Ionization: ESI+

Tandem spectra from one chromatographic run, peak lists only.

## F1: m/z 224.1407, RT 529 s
MAJOR [> 50 %]: [91.0537 / 93.0696 / 165.0559]
MODERATE [10–50 %]: [107.0480 / 121.0650 / 121.0816]
MINOR [≤ 10 %]: [77.0385 / 96.9538 / 119.0500 / 144.9606 / 163.0498 / 172.0088 / 180.0821 / 181.1354]

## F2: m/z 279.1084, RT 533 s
MAJOR [> 50 %]: [149.0224 / 176.9841]
MODERATE [10–50 %]: [135.9423 / 150.0323 / 150.9715 / 153.9567 / 158.9767 / 177.9886 / 178.9826 / 183.0335 / 195.0083 / 201.0445 / 202.9993 / 219.0547]

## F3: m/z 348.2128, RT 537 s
MAJOR [> 50 %]: [146.0612 / 202.1186 / 202.1291 / 203.1331]
MODERATE [10–50 %]: [91.0542 / 117.0663 / 118.0661 / 132.0823 / 143.0683 / 159.0884 / 160.0788 / 185.0961 / 285.1681 / 313.0376]

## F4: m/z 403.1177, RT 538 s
MAJOR [> 50 %]: [385.0784]
MODERATE [10–50 %]: [103.0380 / 118.0925 / 187.0066 / 195.0825 / 200.1114 / 260.8843 / 269.0623 / 277.7339 / 296.0674 / 313.0980 / 328.8928 / 339.1971 / 403.1208]

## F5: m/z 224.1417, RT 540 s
MAJOR [> 50 %]: [91.0539 / 93.0705 / 165.0560]
MODERATE [10–50 %]: [92.0577 / 120.0564 / 121.0637 / 163.0405 / 165.0710 / 165.0814 / 166.0561]
MINOR [≤ 10 %]: [102.0474 / 153.0436 / 164.9730 / 207.1230]

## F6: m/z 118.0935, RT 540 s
MAJOR [> 50 %]: [91.0532 / 114.0422 / 114.9808 / 116.0239]

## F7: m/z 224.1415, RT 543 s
MAJOR [> 50 %]: [91.0535 / 93.0689 / 165.0561]
MODERATE [10–50 %]: [103.0513 / 121.0631 / 163.0400 / 178.1174]
MINOR [≤ 10 %]: [97.0291 / 121.0790 / 121.0891 / 135.9451 / 198.0659 / 198.9027 / 212.1008]

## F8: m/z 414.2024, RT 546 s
MAJOR [> 50 %]: [268.1095]
MODERATE [10–50 %]: [118.0659 / 118.0859 / 129.0680 / 134.0737 / 140.0541 / 183.8755 / 213.0784 / 266.0651 / 272.0386 / 276.0146 / 299.9959 / 312.8037 / 344.9616]

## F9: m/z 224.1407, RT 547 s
MAJOR [> 50 %]: [91.0549 / 93.0689 / 165.0557]
MODERATE [10–50 %]: [77.0397 / 79.0554 / 94.0739 / 119.0621 / 121.0637 / 150.9608 / 165.0737 / 166.0661]
MINOR [≤ 10 %]: [139.0757 / 201.9345 / 206.0845]

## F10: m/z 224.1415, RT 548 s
MAJOR [> 50 %]: [91.0536 / 165.0559]
MODERATE [10–50 %]: [93.0693 / 121.0673 / 163.0389]
MINOR [≤ 10 %]: [81.0352 / 103.0558 / 104.0559 / 122.0656 / 139.0306 / 147.1195 / 166.0582 / 185.1273 / 219.8757]

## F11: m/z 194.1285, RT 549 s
MAJOR [> 50 %]: [135.0453]
MODERATE [10–50 %]: [90.0473 / 105.0676 / 107.0519 / 115.0533 / 133.0668]
MINOR [≤ 10 %]: [89.0399 / 108.0498 / 125.0167 / 133.0831 / 134.0792 / 140.9487 / 149.9648 / 188.9270]

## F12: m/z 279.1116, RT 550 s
MAJOR [> 50 %]: [149.0230 / 176.9845 / 219.0578]
MODERATE [10–50 %]: [103.0559 / 129.0680 / 135.9415 / 136.9646 / 153.9578 / 177.0043 / 179.0002 / 179.0391 / 183.0386 / 201.0458 / 203.0030]

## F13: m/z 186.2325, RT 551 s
MAJOR [> 50 %]: [130.1600]
MODERATE [10–50 %]: [84.9637 / 107.9496 / 116.9699 / 125.9702 / 134.9474 / 134.9616 / 135.9621 / 148.9747 / 149.0261 / 153.0663 / 158.0994 / 159.1212 / 174.9830]

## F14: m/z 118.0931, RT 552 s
MAJOR [> 50 %]: [105.0375]
MODERATE [10–50 %]: [88.9258 / 107.1447 / 113.9719 / 114.9710]

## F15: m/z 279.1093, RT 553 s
MAJOR [> 50 %]: [149.0234 / 176.9849 / 219.0540]
MODERATE [10–50 %]: [118.9434 / 135.9466 / 136.9506 / 150.0266 / 154.0717 / 154.0815 / 178.9759 / 183.0332 / 201.0432 / 202.1047 / 202.9993]

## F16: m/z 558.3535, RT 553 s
MAJOR [> 50 %]: [514.3336]
MODERATE [10–50 %]: [143.0268 / 167.0584 / 168.0583 / 183.0824 / 201.0899 / 201.1012 / 444.9062 / 496.3188 / 496.3343 / 515.3370 / 516.3238 / 516.3404 / 540.3123]

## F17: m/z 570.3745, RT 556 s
MAJOR [> 50 %]: [184.0737]
MODERATE [10–50 %]: [184.0900]
MINOR [≤ 10 %]: [86.0973 / 185.0710]

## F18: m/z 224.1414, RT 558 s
MAJOR [> 50 %]: [165.0530]
MODERATE [10–50 %]: [77.0390 / 91.0567 / 93.0708 / 93.0799 / 94.0749 / 121.0643]
MINOR [≤ 10 %]: [103.0526 / 119.0443 / 119.0517 / 122.0444 / 169.0346 / 169.9930 / 178.1279]

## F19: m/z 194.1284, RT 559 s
MAJOR [> 50 %]: [135.0450]
MODERATE [10–50 %]: [81.0325 / 89.0415 / 90.0459 / 105.0690 / 107.0503 / 133.0638 / 151.9811 / 192.1240]
MINOR [≤ 10 %]: [136.0576 / 137.0629 / 154.9947 / 155.0080 / 188.9607]

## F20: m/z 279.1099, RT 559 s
MAJOR [> 50 %]: [149.0225 / 176.9844]
MODERATE [10–50 %]: [135.9455 / 148.9909 / 150.0191 / 153.9568 / 158.9782 / 177.9908 / 201.0466 / 203.0023 / 205.0245 / 219.0600 / 219.0962 / 236.0359]

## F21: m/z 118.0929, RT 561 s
MAJOR [> 50 %]: [98.9856 / 104.0318 / 113.9637]
MODERATE [10–50 %]: [89.0385 / 95.9870]

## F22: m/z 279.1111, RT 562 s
MAJOR [> 50 %]: [149.0230]
MODERATE [10–50 %]: [135.9469 / 136.9524 / 153.9547 / 159.9682 / 162.9711 / 173.0535 / 176.9880 / 201.0446 / 203.0004 / 205.0293 / 219.0565 / 236.0315 / 238.0664]

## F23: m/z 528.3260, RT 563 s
MAJOR [> 50 %]: [229.1442 / 277.2130 / 492.2639 / 492.2776]
MODERATE [10–50 %]: [163.0126 / 196.1342 / 321.0693 / 328.9178 / 392.1854 / 410.1962 / 439.8837 / 474.2580 / 495.7798 / 510.2853]

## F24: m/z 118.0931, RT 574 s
MAJOR [> 50 %]: [86.0437 / 90.9495 / 96.0365 / 105.0366 / 108.9108 / 114.0471]
MODERATE [10–50 %]: [83.9325]

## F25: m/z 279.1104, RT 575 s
MAJOR [> 50 %]: [149.0240 / 153.9581 / 158.9675 / 176.9836 / 219.0604]
MODERATE [10–50 %]: [158.9647 / 158.9713 / 162.0156 / 196.0042 / 201.0500 / 202.1015 / 203.0015 / 204.9915 / 205.0171]

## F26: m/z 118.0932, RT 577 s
MAJOR [> 50 %]: [89.0269 / 90.9437 / 97.9572 / 104.0162 / 104.0708 / 105.0476 / 115.9629]
MODERATE [10–50 %]: [73.9712 / 99.9735 / 113.1041]

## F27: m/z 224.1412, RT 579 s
MAJOR [> 50 %]: [91.0528 / 93.0703 / 121.0659 / 165.0562]
MODERATE [10–50 %]: [77.0391 / 93.0804 / 119.0477 / 120.0570 / 166.0582 / 171.0185]
MINOR [≤ 10 %]: [115.0553 / 146.9636 / 159.0363 / 201.0197]

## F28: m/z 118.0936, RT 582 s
MAJOR [> 50 %]: [105.0382 / 110.9895 / 114.0536 / 115.9645]

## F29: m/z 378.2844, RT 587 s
MAJOR [> 50 %]: [274.2180 / 292.2296]
MODERATE [10–50 %]: [86.0948 / 107.0481 / 125.1280 / 153.0152 / 166.0601 / 201.1196 / 227.1465 / 233.8678 / 240.9104 / 332.9642 / 357.1772 / 376.0341]

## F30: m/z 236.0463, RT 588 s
MAJOR [> 50 %]: [125.0049]
MODERATE [10–50 %]: [100.9693 / 116.9508 / 125.0219 / 134.9883 / 152.9974 / 154.0167 / 163.9600 / 169.9312 / 171.0265 / 183.0793 / 187.1427 / 195.9923 / 215.9371]

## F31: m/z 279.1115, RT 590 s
MAJOR [> 50 %]: [149.0273 / 176.9828 / 201.0500 / 219.0558]
MODERATE [10–50 %]: [118.9427 / 136.9587 / 153.9581 / 154.9651 / 178.9908 / 195.9988 / 202.9993 / 236.0287 / 236.0319 / 236.0364]

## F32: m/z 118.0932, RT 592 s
MAJOR [> 50 %]: [78.9378 / 105.0397 / 111.9706 / 113.9670 / 113.9882]

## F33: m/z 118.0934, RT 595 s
MAJOR [> 50 %]: [113.9654]
MODERATE [10–50 %]: [84.9453 / 92.0492 / 103.9584]

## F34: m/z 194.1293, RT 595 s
MAJOR [> 50 %]: [135.0459]
MODERATE [10–50 %]: [105.0696 / 107.0495 / 133.0645]
MINOR [≤ 10 %]: [89.0419 / 110.0705 / 122.0393 / 125.0014 / 138.0677 / 140.9523 / 152.9868 / 155.9988 / 174.0325 / 179.0216]

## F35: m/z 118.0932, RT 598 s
MAJOR [> 50 %]: [91.0561 / 105.0225 / 108.0148 / 112.0046]
MODERATE [10–50 %]: [74.9381 / 103.9990]

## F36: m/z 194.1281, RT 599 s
MAJOR [> 50 %]: [105.0721 / 107.0501 / 135.0448]
MODERATE [10–50 %]: [78.0468 / 105.0444 / 108.0530 / 118.0401 / 133.0654 / 134.0119 / 135.0684]
MINOR [≤ 10 %]: [77.0049 / 132.9577 / 149.0869 / 182.9758]

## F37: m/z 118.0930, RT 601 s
MAJOR [> 50 %]: [72.9491 / 74.9381 / 90.9014 / 99.9460]
MODERATE [10–50 %]: [106.0005 / 106.0620]

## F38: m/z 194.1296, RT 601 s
MAJOR [> 50 %]: [107.0487 / 135.0441]
MODERATE [10–50 %]: [105.0408 / 133.0626 / 138.0692]
MINOR [≤ 10 %]: [90.0495 / 103.0535 / 105.0680 / 106.0721 / 114.9595 / 117.9346 / 136.0576 / 139.0180 / 139.0703]

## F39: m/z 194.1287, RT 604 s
MAJOR [> 50 %]: [135.0455]
MODERATE [10–50 %]: [90.0495 / 105.0660 / 107.0505 / 128.9845 / 133.0640 / 134.0759 / 136.0433 / 138.0675]
MINOR [≤ 10 %]: [106.0825 / 168.0804 / 171.9647 / 172.9961 / 178.0868]

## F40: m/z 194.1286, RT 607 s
MAJOR [> 50 %]: [107.0488 / 135.0426]
MODERATE [10–50 %]: [105.0716 / 133.0637 / 166.9668]
MINOR [≤ 10 %]: [89.0399 / 103.0535 / 132.9701 / 136.0629 / 139.0288 / 148.9822 / 149.9648 / 165.0300 / 188.9228]

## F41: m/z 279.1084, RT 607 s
MAJOR [> 50 %]: [149.0230 / 219.0522]
MODERATE [10–50 %]: [90.9476 / 128.0621 / 148.9905 / 149.0486 / 154.0756 / 160.9898 / 173.0678 / 176.9731 / 176.9845 / 179.0014 / 197.0123 / 201.0477]

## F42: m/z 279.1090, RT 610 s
MAJOR [> 50 %]: [135.9453 / 149.0225 / 176.9852 / 219.0555]
MODERATE [10–50 %]: [118.9360 / 121.0402 / 150.9659 / 153.9530 / 158.9752 / 163.9776 / 177.9810 / 201.0465 / 203.0037 / 220.0554]

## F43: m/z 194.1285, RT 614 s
MAJOR [> 50 %]: [135.0443]
MODERATE [10–50 %]: [105.0698 / 107.0515 / 131.9500 / 133.0667 / 136.0459 / 192.1389]
MINOR [≤ 10 %]: [89.0385 / 103.9537 / 116.9955 / 122.0393 / 136.9572 / 152.9716 / 164.9828]

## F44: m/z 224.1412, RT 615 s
MAJOR [> 50 %]: [91.0536 / 93.0693 / 121.0650 / 165.0575]
MODERATE [10–50 %]: [79.0501 / 93.0806 / 93.0929 / 103.0559 / 119.0533 / 120.0580 / 166.0564 / 178.1248]
MINOR [≤ 10 %]: [88.0202 / 163.0752]

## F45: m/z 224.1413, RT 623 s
MAJOR [> 50 %]: [91.0552 / 93.0694 / 121.0651 / 165.0562]
MODERATE [10–50 %]: [77.0377 / 93.0778 / 119.0478 / 163.0360 / 178.1244]
MINOR [≤ 10 %]: [91.0693 / 95.0489 / 103.0551 / 184.0168 / 202.9561]

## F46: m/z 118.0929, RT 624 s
MAJOR [> 50 %]: [86.0934 / 97.0095 / 105.0382 / 105.0570 / 115.0087]
MODERATE [10–50 %]: [83.9283]

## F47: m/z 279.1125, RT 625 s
MAJOR [> 50 %]: [149.0241 / 176.9850]
MODERATE [10–50 %]: [128.0612 / 132.9632 / 145.9675 / 150.0271 / 173.0537 / 175.9766 / 197.0106 / 201.0444 / 203.0022 / 205.0089 / 219.0475 / 219.0587]

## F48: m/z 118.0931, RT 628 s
MAJOR [> 50 %]: [105.0417]
MODERATE [10–50 %]: [97.9906 / 99.9582 / 102.0567 / 110.0175 / 111.9836]

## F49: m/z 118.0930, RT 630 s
MAJOR [> 50 %]: [90.9028 / 98.9841 / 102.9401 / 113.9703]
MODERATE [10–50 %]: [86.0963 / 105.0554 / 105.1449]

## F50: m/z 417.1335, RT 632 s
MAJOR [> 50 %]: [179.0511 / 330.8861 / 345.0830 / 385.0914 / 417.1298]
MODERATE [10–50 %]: [207.0429 / 220.8802 / 225.8747 / 246.0844 / 309.0539 / 313.0948 / 313.1098 / 357.8893 / 399.0893]

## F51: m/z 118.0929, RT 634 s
MAJOR [> 50 %]: [92.9488 / 98.0603 / 105.0431 / 107.0180]
MODERATE [10–50 %]: [87.0049 / 96.1265 / 99.9475 / 107.0259 / 112.9837 / 113.9703]

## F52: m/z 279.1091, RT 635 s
MAJOR [> 50 %]: [149.0236 / 176.9853]
MODERATE [10–50 %]: [84.0847 / 95.0071 / 136.9529 / 153.9582 / 154.9671 / 158.9714 / 173.0550 / 177.9765 / 179.0022 / 201.0467 / 219.0603 / 220.0617]

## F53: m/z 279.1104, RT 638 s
MAJOR [> 50 %]: [149.0237 / 176.9852 / 219.0590]
MODERATE [10–50 %]: [91.0523 / 102.9472 / 135.9549 / 136.9533 / 158.9751 / 179.0005 / 183.0380 / 201.0481 / 202.9997 / 203.0095 / 205.0179]

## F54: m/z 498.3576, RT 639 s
MAJOR [> 50 %]: [199.1335]
MODERATE [10–50 %]: [243.1593 / 331.2104 / 463.2936 / 464.2955]
MINOR [≤ 10 %]: [115.0547 / 177.1079 / 200.1417 / 281.1297 / 287.1783 / 337.1702 / 347.0033 / 351.0873 / 496.6528]

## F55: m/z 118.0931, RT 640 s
MAJOR [> 50 %]: [107.0196 / 108.0371 / 113.9632 / 115.0465 / 115.9744]
MODERATE [10–50 %]: [106.9420]

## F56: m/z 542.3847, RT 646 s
MAJOR [> 50 %]: [199.1334]
MODERATE [10–50 %]: [200.1363 / 507.3146 / 507.3321]
MINOR [≤ 10 %]: [109.1038 / 199.1762 / 243.1634 / 301.0791 / 318.1596 / 331.2070 / 375.2573 / 419.2626 / 508.3195 / 526.3272]

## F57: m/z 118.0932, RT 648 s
MAJOR [> 50 %]: [87.0054 / 96.0095 / 105.0366 / 106.0305 / 107.0196 / 113.9654]
MODERATE [10–50 %]: [92.9488 / 113.9915]

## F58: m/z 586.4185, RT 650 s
MAJOR [> 50 %]: [199.1324]
MODERATE [10–50 %]: [109.1026 / 133.0891 / 200.1428 / 244.1640 / 363.1415 / 436.1608 / 551.3298 / 551.3416]
MINOR [≤ 10 %]: [167.0598 / 201.1326 / 286.1156 / 474.7685 / 501.7491]

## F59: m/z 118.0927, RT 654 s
MAJOR [> 50 %]: [87.9656 / 95.1310 / 113.9621]
MODERATE [10–50 %]: [91.9288]

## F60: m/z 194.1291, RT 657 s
MAJOR [> 50 %]: [107.0493 / 135.0447]
MODERATE [10–50 %]: [105.0676 / 106.0809 / 108.0523 / 133.0679 / 136.0526]
MINOR [≤ 10 %]: [77.0412 / 90.0452 / 132.9048 / 134.0721 / 135.0737 / 160.0495 / 167.0480]

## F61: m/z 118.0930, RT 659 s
MAJOR [> 50 %]: [72.9374 / 105.0397 / 106.9372 / 107.0116 / 111.9674 / 112.0467 / 113.9686 / 115.9761]

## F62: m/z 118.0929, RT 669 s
MAJOR [> 50 %]: [96.0095 / 102.0722 / 105.0429 / 113.9605]
MODERATE [10–50 %]: [75.0826 / 96.0320]

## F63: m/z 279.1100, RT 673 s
MAJOR [> 50 %]: [149.0228 / 176.9863]
MODERATE [10–50 %]: [118.9433 / 121.0290 / 136.9559 / 153.9537 / 159.9798 / 179.0020 / 194.9883 / 194.9938 / 201.0505 / 202.0117 / 219.0549 / 219.0656]

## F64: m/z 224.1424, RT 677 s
MAJOR [> 50 %]: [93.0692 / 121.0654 / 165.0555]
MODERATE [10–50 %]: [91.0538 / 103.0520 / 119.0477]
MINOR [≤ 10 %]: [92.1036 / 102.0474 / 107.0512 / 153.0303 / 153.9825 / 161.9687 / 164.0502 / 165.0851]

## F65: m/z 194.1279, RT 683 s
MAJOR [> 50 %]: [107.0498 / 135.0443]
MODERATE [10–50 %]: [74.0134 / 89.0377 / 89.0558 / 91.0430 / 92.9009 / 105.0689 / 106.0740 / 108.0514 / 133.0627 / 134.0668 / 136.0438 / 168.0645]

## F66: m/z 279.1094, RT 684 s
MAJOR [> 50 %]: [135.9458 / 149.0242 / 158.9741 / 176.9839 / 219.0585]
MODERATE [10–50 %]: [136.9562 / 149.0084 / 153.9602 / 159.9646 / 171.0338 / 173.0524 / 177.9557 / 177.9821 / 201.0470]

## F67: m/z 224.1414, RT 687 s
MAJOR [> 50 %]: [91.0545 / 121.0668 / 165.0552]
MODERATE [10–50 %]: [93.0695 / 106.0502 / 119.0494 / 132.9592 / 135.0435 / 166.0542 / 166.0649 / 200.9783]
MINOR [≤ 10 %]: [149.0420 / 168.9488 / 177.9622]

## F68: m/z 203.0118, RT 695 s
MAJOR [> 50 %]: [84.9585 / 165.0361]
MODERATE [10–50 %]: [114.9808 / 120.0788 / 127.0567 / 130.9583 / 136.9554 / 149.9460 / 150.9833 / 158.9765 / 159.9701 / 177.9560 / 178.9315 / 190.9630]

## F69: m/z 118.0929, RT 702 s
MAJOR [> 50 %]: [72.9374 / 86.0948 / 105.0382 / 105.0491 / 116.0519]

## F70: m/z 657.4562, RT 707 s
MAJOR [> 50 %]: [612.4232 / 613.4150]
MODERATE [10–50 %]: [118.0859 / 127.0567 / 226.1923 / 303.1515 / 383.2823 / 498.7087 / 566.7536 / 576.9302 / 591.8845 / 614.4156 / 614.4295 / 638.4482]

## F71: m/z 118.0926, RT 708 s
MAJOR [> 50 %]: [96.0335 / 97.0065 / 102.0567 / 106.0147]
MODERATE [10–50 %]: [84.9425 / 110.9572]

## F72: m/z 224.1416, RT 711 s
MAJOR [> 50 %]: [91.0537 / 121.0631 / 165.0563 / 169.0355 / 195.0950]
MODERATE [10–50 %]: [93.0705 / 103.0552 / 163.0361 / 169.0711 / 170.0369 / 171.0158 / 196.9756 / 208.0948 / 209.0132]

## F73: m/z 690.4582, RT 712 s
MAJOR [> 50 %]: [201.0932]
MODERATE [10–50 %]: [118.0855 / 183.0849 / 202.0997 / 628.4212 / 646.4169 / 646.4235]
MINOR [≤ 10 %]: [168.0608 / 201.1189 / 203.0854 / 246.0920 / 646.4427 / 647.4357]

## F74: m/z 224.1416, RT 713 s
MAJOR [> 50 %]: [91.0542 / 93.0686 / 165.0558 / 195.0950]
MODERATE [10–50 %]: [79.0540 / 94.0717 / 119.0477 / 121.0659 / 121.0783 / 169.0474 / 171.0113 / 196.9708 / 197.9794 / 198.9548]

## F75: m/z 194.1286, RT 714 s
MAJOR [> 50 %]: [135.0440]
MODERATE [10–50 %]: [105.0695 / 107.0475 / 133.0646 / 136.0477 / 192.1401]
MINOR [≤ 10 %]: [79.0344 / 95.0519 / 97.0684 / 125.0082 / 135.0826 / 145.9632 / 168.9946 / 178.0827]

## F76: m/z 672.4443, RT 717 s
MAJOR [> 50 %]: [610.4048 / 628.4201]
MODERATE [10–50 %]: [118.0854 / 143.0261 / 202.1011 / 611.3870 / 611.4075 / 629.4125 / 630.4222]
MINOR [≤ 10 %]: [201.0957 / 301.1071 / 313.2695 / 522.3647 / 614.0961]

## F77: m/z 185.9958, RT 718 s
MAJOR [> 50 %]: [84.9609 / 116.9723 / 118.9664 / 148.9630]
MODERATE [10–50 %]: [115.9629 / 116.9815 / 120.9746 / 124.9517 / 131.9729 / 132.0063 / 132.9704 / 150.9569 / 164.0404 / 169.0423]

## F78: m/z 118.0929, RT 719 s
MAJOR [> 50 %]: [114.0422]
MODERATE [10–50 %]: [75.0866 / 91.0517 / 106.0368 / 111.9819]

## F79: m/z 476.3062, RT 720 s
MAJOR [> 50 %]: [335.2573]
MODERATE [10–50 %]: [121.1059 / 135.1171 / 171.1366 / 199.8884 / 233.9193 / 239.8519 / 316.9135 / 334.8352 / 335.3034 / 367.9238 / 374.8921 / 378.8536 / 429.0078]

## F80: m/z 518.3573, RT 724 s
MAJOR [> 50 %]: [335.2595]
MODERATE [10–50 %]: [91.0573 / 124.9483 / 128.0595 / 184.0718 / 185.0887 / 204.9872 / 217.0407 / 243.2147 / 336.2702 / 372.9562 / 390.8295 / 420.3816 / 456.0933]

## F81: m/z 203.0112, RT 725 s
MAJOR [> 50 %]: [84.9605]
MODERATE [10–50 %]: [107.0861 / 114.9858 / 132.9807 / 136.9519 / 136.9859 / 137.0594 / 140.9651 / 149.9779 / 156.9007 / 161.1339 / 177.9805 / 180.0389 / 187.0757]

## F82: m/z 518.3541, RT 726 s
MAJOR [> 50 %]: [335.2555]
MODERATE [10–50 %]: [88.0394 / 140.0813 / 184.0715 / 184.1102 / 243.2064 / 261.2110 / 267.1313 / 335.2799 / 335.2979 / 349.7519 / 432.8152 / 472.9629 / 500.8887]

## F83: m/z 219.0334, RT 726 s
MAJOR [> 50 %]: [176.9844]
MODERATE [10–50 %]: [88.9490 / 91.0649 / 97.0729 / 98.9628 / 129.9669 / 135.0435 / 136.9519 / 153.9574 / 159.9748 / 159.9825 / 177.9617 / 181.1045 / 194.9962]

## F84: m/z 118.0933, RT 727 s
MAJOR [> 50 %]: [71.9316 / 105.0399 / 111.9836 / 113.9645]
MODERATE [10–50 %]: [102.0474 / 105.0115 / 106.9356 / 110.8734 / 110.9556]

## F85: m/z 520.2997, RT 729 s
MAJOR [> 50 %]: [335.2589]
MODERATE [10–50 %]: [123.0765 / 155.0100 / 184.0757 / 219.8758 / 222.1242 / 267.0623 / 270.0149 / 386.1768 / 415.2250 / 458.3134 / 472.1637 / 478.6624 / 501.3548]

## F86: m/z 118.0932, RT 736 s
MAJOR [> 50 %]: [76.9337 / 118.0968]
MODERATE [10–50 %]: [79.0004 / 86.1218 / 86.9892 / 89.9479 / 91.0532 / 98.0997 / 105.1135 / 111.9836 / 112.9560 / 113.9605]

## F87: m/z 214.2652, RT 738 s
MAJOR [> 50 %]: [135.9594 / 139.0595 / 146.9877 / 151.9453 / 158.9591 / 158.9707 / 172.9115 / 172.9598 / 174.9890 / 181.1210 / 185.9677 / 189.0765 / 197.0417 / 207.9545]

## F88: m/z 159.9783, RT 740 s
MAJOR [> 50 %]: [116.9719]
MODERATE [10–50 %]: [97.0110 / 102.0923 / 104.9519 / 104.9833 / 118.9500 / 118.9700 / 120.9577 / 134.9759 / 148.9610 / 149.9835 / 150.9562 / 151.9566 / 154.9585]

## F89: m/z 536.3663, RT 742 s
MAJOR [> 50 %]: [184.0735 / 518.3238]
MODERATE [10–50 %]: [124.9983 / 351.2563 / 351.2635 / 351.2688 / 520.3423 / 534.3175]
MINOR [≤ 10 %]: [86.1048 / 266.9087 / 410.8073 / 431.2218 / 438.2574 / 469.8070]

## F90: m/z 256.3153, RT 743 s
MAJOR [> 50 %]: [144.1766]
MODERATE [10–50 %]: [103.9486 / 145.1764 / 157.9821 / 176.9805 / 176.9933 / 197.8979 / 199.9700 / 210.9057 / 233.8928 / 233.9369 / 241.1814 / 246.9016 / 251.9095]

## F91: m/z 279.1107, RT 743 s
MAJOR [> 50 %]: [149.0212 / 176.9860 / 219.0618]
MODERATE [10–50 %]: [121.0296 / 121.0404 / 129.0697 / 133.9985 / 158.9736 / 173.0605 / 177.9796 / 178.9992 / 201.0447 / 236.0342 / 251.9087]
